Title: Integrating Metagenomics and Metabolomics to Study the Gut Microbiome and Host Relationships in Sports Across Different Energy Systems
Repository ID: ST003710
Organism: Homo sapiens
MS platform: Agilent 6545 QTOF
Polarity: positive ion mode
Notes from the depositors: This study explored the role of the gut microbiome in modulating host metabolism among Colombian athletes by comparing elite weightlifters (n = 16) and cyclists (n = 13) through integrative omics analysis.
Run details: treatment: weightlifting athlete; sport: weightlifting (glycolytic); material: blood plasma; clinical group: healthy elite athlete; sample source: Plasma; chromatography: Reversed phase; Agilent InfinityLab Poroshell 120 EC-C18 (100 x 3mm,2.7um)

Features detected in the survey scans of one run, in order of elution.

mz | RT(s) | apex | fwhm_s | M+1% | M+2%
907.496 | 1048 | 4.6e3 | 42 | - | -
1054.297 | 1048 | 3.4e3 | 51 | - | -
682.635 | 1048 | 2.9e3 | 21 | - | -
987.256 | 1048 | 2.8e3 | 57 | - | -
924.481 | 1048 | 2.3e3 | 37 | - | -
1075.306 | 1048 | 2.3e3 | 57 | - | -
840.643 | 1048 | 2.0e3 | 7 | - | -
889.807 | 1049 | 5.0e3 | 42 | - | -
532.440 | 1049 | 4.1e3 | 23 | - | -
567.417 | 1049 | 3.4e3 | 15 | - | -
800.527 | 1049 | 1.8e3 | 10 | - | -
537.396 | 1050 | 4.8e3 | 18 | - | -
750.543 | 1050 | 2.7e3 | 51 | - | -
824.769 | 1050 | 2.2e3 | 34 | - | -
93.034 | 1050 | 2.0e3 | 4 | - | -
593.599 | 1050 | 1.7e3 | 8 | - | -
777.235 | 1051 | 8.1e3 | 6 | 72 | 40
100.076 | 1051 | 7.5e3 | 4 | - | -
57.070 | 1051 | 5.7e3 | 7 | - | -
111.081 | 1051 | 4.8e3 | 5 | - | -
107.086 | 1051 | 3.8e3 | 8 | - | -
447.346 | 1051 | 2.4e3 | 31 | - | -
1002.284 | 1051 | 2.3e3 | 22 | - | -
686.440 | 1051 | 2.2e3 | 7 | - | -
823.758 | 1051 | 2.0e3 | 38 | - | -
1058.294 | 1051 | 1.8e3 | 8 | - | -
135.117 | 1052 | 8.2e3 | 5 | - | -
149.046 | 1052 | 7.4e3 | 7 | - | -
111.117 | 1052 | 7.1e3 | 6 | - | -
1000.790 | 1052 | 7.0e3 | 6 | 66 | -
515.414 | 1052 | 6.4e3 | 18 | - | -
121.101 | 1052 | 6.3e3 | 6 | - | -
149.133 | 1052 | 5.3e3 | 6 | - | -
431.353 | 1052 | 5.1e3 | 9 | - | -
55.055 | 1052 | 5.0e3 | 5 | - | -
123.117 | 1052 | 4.7e3 | 7 | - | -
95.086 | 1052 | 4.6e3 | 6 | - | -
139.112 | 1052 | 4.5e3 | 10 | - | -
360.325 | 1052 | 3.7e3 | 4 | - | -
656.512 | 1052 | 3.3e3 | 9 | - | -
265.253 | 1052 | 3.2e3 | 6 | - | -
679.432 | 1052 | 2.5e3 | 7 | - | -
81.070 | 1052 | 2.5e3 | 5 | - | -
399.250 | 1052 | 2.2e3 | 21 | - | -
864.487 | 1053 | 3.3e3 | 24 | 68 | -
279.094 | 1053 | 2.8e3 | 76 | - | -
723.540 | 1053 | 2.2e3 | 30 | - | -
830.627 | 1053 | 2.2e3 | 15 | - | -
754.571 | 1054 | 3.9e3 | 47 | - | -
398.342 | 1054 | 3.5e3 | 9 | - | -
927.667 | 1054 | 1.6e3 | 11 | - | -
756.672 | 1055 | 2.1e3 | 6 | - | -
866.532 | 1055 | 2.1e3 | 16 | - | -
717.588 | 1055 | 2.0e3 | 23 | - | -
719.577 | 1055 | 1.7e3 | 6 | - | -
587.458 | 1055 | 1.6e3 | 11 | - | -
880.662 | 1055 | 1.6e3 | 8 | - | -
973.469 | 1056 | 2.6e3 | 20 | 85 | -
854.629 | 1056 | 2.3e3 | 16 | - | -
721.559 | 1056 | 2.2e3 | 10 | - | -
817.641 | 1056 | 1.6e3 | 8 | - | -
741.559 | 1056 | 1.6e3 | 7 | - | -
898.607 | 1056 | 1.3e3 | 5 | - | -
753.582 | 1057 | 2.5e3 | 24 | - | -
822.752 | 1057 | 2.2e3 | 17 | - | -
212.237 | 1057 | 1.8e3 | 11 | - | -
944.470 | 1057 | 1.8e3 | 11 | - | -
347.178 | 1058 | 5.2e3 | 4 | - | -
920.458 | 1058 | 3.9e3 | 34 | - | -
826.567 | 1058 | 3.2e3 | 9 | - | -
674.506 | 1058 | 3.1e3 | 25 | - | -
774.654 | 1058 | 2.3e3 | 5 | - | -
864.512 | 1058 | 2.2e3 | 13 | - | -
822.678 | 1058 | 2.0e3 | 13 | - | -
842.606 | 1058 | 1.6e3 | 7 | - | -
925.485 | 1058 | 1.5e3 | 8 | - | -
839.635 | 1059 | 3.7e3 | 172 | - | -
972.466 | 1059 | 3.6e3 | 27 | - | -
865.527 | 1059 | 2.5e3 | 33 | - | -
754.593 | 1059 | 2.5e3 | 6 | - | -
728.560 | 1059 | 2.4e3 | 19 | - | -
831.631 | 1059 | 1.9e3 | 12 | - | -
597.509 | 1060 | 4.5e3 | 8 | - | -
755.598 | 1060 | 2.1e3 | 6 | - | -
749.535 | 1060 | 2.1e3 | 9 | - | -
800.574 | 1060 | 2.0e3 | 7 | - | -
716.558 | 1060 | 2.0e3 | 24 | - | -
828.610 | 1060 | 1.8e3 | 19 | - | -
837.667 | 1060 | 1.8e3 | 10 | - | -
579.499 | 1061 | 6.0e3 | 6 | 37 | -
720.555 | 1061 | 4.4e3 | 112 | - | -
764.594 | 1061 | 3.2e3 | 33 | - | -
871.605 | 1061 | 3.0e3 | 21 | - | -
921.460 | 1061 | 2.8e3 | 46 | 80 | -
793.052 | 1061 | 2.5e3 | 19 | 73 | -
876.569 | 1061 | 2.1e3 | 23 | - | -
722.537 | 1061 | 1.8e3 | 6 | - | -
719.566 | 1061 | 1.6e3 | 8 | - | -
815.695 | 1062 | 3.7e3 | 33 | - | -
873.543 | 1062 | 2.8e3 | 20 | - | -
